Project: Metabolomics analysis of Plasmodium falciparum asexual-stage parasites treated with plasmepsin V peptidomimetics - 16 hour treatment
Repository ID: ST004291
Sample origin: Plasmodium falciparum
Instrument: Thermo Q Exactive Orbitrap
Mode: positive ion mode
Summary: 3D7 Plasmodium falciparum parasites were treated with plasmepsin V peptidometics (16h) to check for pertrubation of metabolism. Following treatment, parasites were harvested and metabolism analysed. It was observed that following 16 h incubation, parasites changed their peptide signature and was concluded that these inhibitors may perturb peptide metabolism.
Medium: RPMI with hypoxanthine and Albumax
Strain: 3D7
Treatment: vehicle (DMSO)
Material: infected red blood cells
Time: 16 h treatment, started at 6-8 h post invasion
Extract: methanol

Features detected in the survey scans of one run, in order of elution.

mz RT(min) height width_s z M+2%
330.058 13.11 1.5e5 14 - -
385.153 13.11 1.1e5 14 1 -
290.134 13.11 1.0e5 15 - -
336.066 13.11 1.0e5 14 - -
183.065 13.11 4.5e4 13 - -
130.050 13.11 4.4e4 7 - -
332.257 13.11 3.6e4 10 - -
312.217 13.11 3.5e4 16 - -
204.086 13.13 9.2e4 18 - -
195.065 13.13 5.5e4 6 - -
429.207 13.13 5.0e4 12 - -
188.035 13.13 4.5e4 10 - -
181.070 13.13 3.8e4 26 - -
189.123 13.14 1.5e5 16 - -
424.105 13.14 9.5e4 14 - -
370.043 13.14 3.8e4 5 - -
302.898 13.14 3.6e4 19 - -
344.309 13.14 3.6e4 5 - -
289.049 13.14 3.4e4 29 - -
423.109 13.16 1.7e5 15 - -
224.112 13.16 1.1e5 16 - -
193.143 13.16 4.9e4 14 - -
408.136 13.16 4.9e4 8 - -
352.039 13.16 4.7e4 11 - -
489.266 13.16 4.6e4 6 - -
617.219 13.16 4.1e4 5 - -
402.179 13.16 3.9e4 9 - -
462.850 13.17 5.2e4 6 - -
215.128 13.17 3.5e4 4 - -
308.885 13.17 3.4e4 10 - -
222.097 13.19 1.0e5 13 - -
267.049 13.19 7.5e4 15 - -
229.093 13.19 6.0e4 12 - -
204.009 13.19 5.2e4 8 - -
172.097 13.19 4.3e4 13 - -
262.085 13.21 8.8e4 15 - -
284.867 13.21 5.6e4 23 - -
250.891 13.21 4.4e4 19 - -
354.096 13.21 3.9e4 9 - -
177.055 13.24 3.9e4 11 - -
97.991 13.26 1.1e5 56 - -
184.920 13.26 6.4e4 26 - -
137.983 13.26 5.4e4 8 - -
163.133 13.26 4.1e4 6 - -
203.139 13.26 3.4e4 13 - -
178.903 13.27 9.1e4 24 - -
251.164 13.27 6.9e4 14 - -
127.039 13.27 6.5e4 16 - -
222.112 13.27 6.0e4 36 - -
272.032 13.27 3.8e4 11 - -
231.185 13.27 3.4e4 46 - -
144.927 13.29 2.2e5 28 - -
218.895 13.29 8.4e4 17 - -
221.024 13.29 8.1e4 22 - -
217.070 13.29 6.9e4 15 - -
266.865 13.29 5.2e4 5 - -
233.042 13.29 4.9e4 8 - -
247.128 13.29 4.9e4 17 - -
335.063 13.29 4.8e4 10 - -
85.028 13.29 4.2e4 11 - -
270.119 13.29 3.7e4 8 - -
139.018 13.31 7.8e4 27 - -
383.217 13.31 7.3e4 27 - -
453.276 13.31 6.6e4 15 - -
300.840 13.31 4.8e4 8 - -
245.059 13.31 3.4e4 10 - -
196.105 13.31 3.4e4 24 - -
247.092 13.34 1.0e5 15 - -
173.081 13.34 5.7e4 13 - -
185.044 13.34 4.7e4 11 - -
200.894 13.34 4.7e4 18 - -
234.096 13.34 4.6e4 10 - -
194.877 13.34 3.8e4 11 - -
145.049 13.36 9.6e4 18 - -
300.203 13.36 8.0e4 8 - -
204.055 13.36 3.6e4 20 - -
226.128 13.36 3.5e4 8 - -
272.133 13.37 3.3e5 15 - -
277.089 13.37 2.6e5 15 1 -
160.901 13.37 1.6e5 20 - -
392.286 13.37 7.6e4 54 - -
392.033 13.37 6.5e4 12 - -
234.869 13.37 6.1e4 15 - -
387.248 13.37 3.7e4 13 - -
293.170 13.37 3.6e4 7 - -
370.050 13.39 1.8e5 20 - -
408.008 13.39 7.1e4 8 - -
277.730 13.39 4.1e4 11 - -
340.191 13.41 5.0e4 6 - -
559.157 13.42 3.3e5 12 1 -
255.107 13.42 1.4e5 17 - -
386.025 13.42 1.3e5 14 - -
273.136 13.42 4.1e4 13 - -
183.101 13.42 3.6e4 12 - -
342.072 13.44 7.7e4 14 - -
709.080 13.44 3.5e4 9 - -
242.123 13.45 9.5e4 14 - -
246.180 13.45 8.8e4 18 - -
351.158 13.45 7.8e4 14 - -
212.067 13.45 7.6e4 10 - -
456.351 13.45 6.0e4 24 - -
300.165 13.45 5.4e4 9 - -
94.929 13.45 5.1e4 10 - -
340.203 13.45 4.4e4 9 - -
252.047 13.47 1.8e5 25 - -
263.052 13.47 1.7e5 12 - -
212.112 13.47 1.3e5 28 - -
716.064 13.47 1.0e5 8 - -
247.078 13.47 7.9e4 10 - -
175.119 13.47 5.7e4 22 - -
708.077 13.49 1.3e5 15 - -
239.139 13.49 9.1e4 21 - -
426.047 13.49 6.7e4 9 - -
365.083 13.49 6.2e4 10 - -
808.032 13.49 4.9e4 8 - -
358.046 13.50 3.8e5 11 1 7
461.270 13.50 1.4e5 12 - -
349.117 13.50 1.2e5 48 - -
824.007 13.50 7.0e4 8 - -
475.324 13.50 6.0e4 27 - -
351.535 13.50 5.5e4 5 - -
698.543 13.50 4.3e4 5 - -
198.123 13.52 2.5e5 13 1 -
214.100 13.52 2.3e5 196 - -
705.073 13.52 1.2e5 12 2 -
725.053 13.52 9.3e4 13 - -
88.075 13.52 7.9e4 8 - -
170.057 13.52 6.0e4 11 - -
816.700 13.52 6.0e4 23 - -
343.552 13.52 5.9e4 9 - -
686.596 13.52 5.4e4 9 - -
360.222 13.53 1.7e5 10 - -
209.068 13.53 1.3e5 19 - -
1064.093 13.53 5.9e4 10 - -
1017.649 13.53 5.2e4 7 - -
1047.618 13.53 4.0e4 9 - -
251.054 13.55 1.6e5 23 - -
1006.658 13.55 1.1e5 10 2 -
702.569 13.55 8.4e4 12 - -
1036.627 13.55 7.7e4 9 2 -
688.100 13.55 5.3e4 7 - -
724.050 13.57 2.6e5 18 - -
694.082 13.57 2.4e5 11 2 -
675.105 13.57 2.0e5 11 2 -
544.073 13.57 9.2e4 11 - -
813.682 13.57 7.3e4 14 - -
1034.124 13.57 7.2e4 11 2 -
176.875 13.57 6.6e4 23 - -
375.199 13.57 4.5e4 14 - -
346.046 13.57 3.6e4 7 - -
212.074 13.58 1.8e5 29 - -
1014.645 13.58 1.4e5 8 2 -
1044.615 13.58 1.2e5 8 2 -
1025.637 13.58 1.2e5 10 2 -
212.061 13.58 1.1e5 10 - -
247.140 13.58 1.1e5 12 - -
212.134 13.58 1.0e5 6 - -
714.061 13.58 8.9e4 11 - -
233.113 13.58 6.6e4 12 - -
168.069 13.58 3.8e4 31 - -
679.449 13.58 3.6e4 10 - -
683.090 13.60 2.4e5 12 2 -
721.046 13.60 1.6e5 11 2 -
732.039 13.60 1.3e5 10 1 -
1052.600 13.60 8.9e4 7 - -
276.195 13.60 8.8e4 82 - -
585.165 13.60 8.7e4 8 - -
547.210 13.60 7.0e4 11 - -
580.017 13.60 5.6e4 11 - -
97.025 13.60 5.0e4 14 - -
679.570 13.60 3.4e4 26 - -
136.062 13.61 2.7e5 15 - -
332.090 13.61 1.9e5 40 - -
104.070 13.61 1.7e5 178 - -
687.099 13.61 1.6e5 15 - -
1033.624 13.61 1.5e5 11 1 -
97.029 13.61 1.4e5 12 - -
205.118 13.61 8.7e4 11 - -
724.554 13.61 7.3e4 12 - -
235.688 13.61 7.0e4 10 - -
112.087 13.61 6.5e4 10 - -
453.278 13.61 6.2e4 15 - -
116.070 13.61 5.9e4 13 - -
136.056 13.61 5.8e4 15 - -
226.180 13.61 5.5e4 12 - -
187.107 13.61 4.8e4 10 - -
428.034 13.63 3.1e5 13 1 -
166.050 13.63 2.8e5 51 - -
740.026 13.63 2.4e5 16 1 20
713.562 13.63 1.2e5 11 - -
188.128 13.63 8.6e4 11 - -
244.092 13.63 7.4e4 18 - -
162.112 13.63 6.6e4 5 - -
732.540 13.63 3.5e4 10 - -
289.049 13.63 3.4e4 21 - -
235.021 13.65 2.0e5 16 - -
334.065 13.66 1.0e5 14 - -
338.182 13.66 6.6e4 8 - -
309.129 13.68 3.6e5 14 1 -
167.034 13.68 2.5e5 48 - -
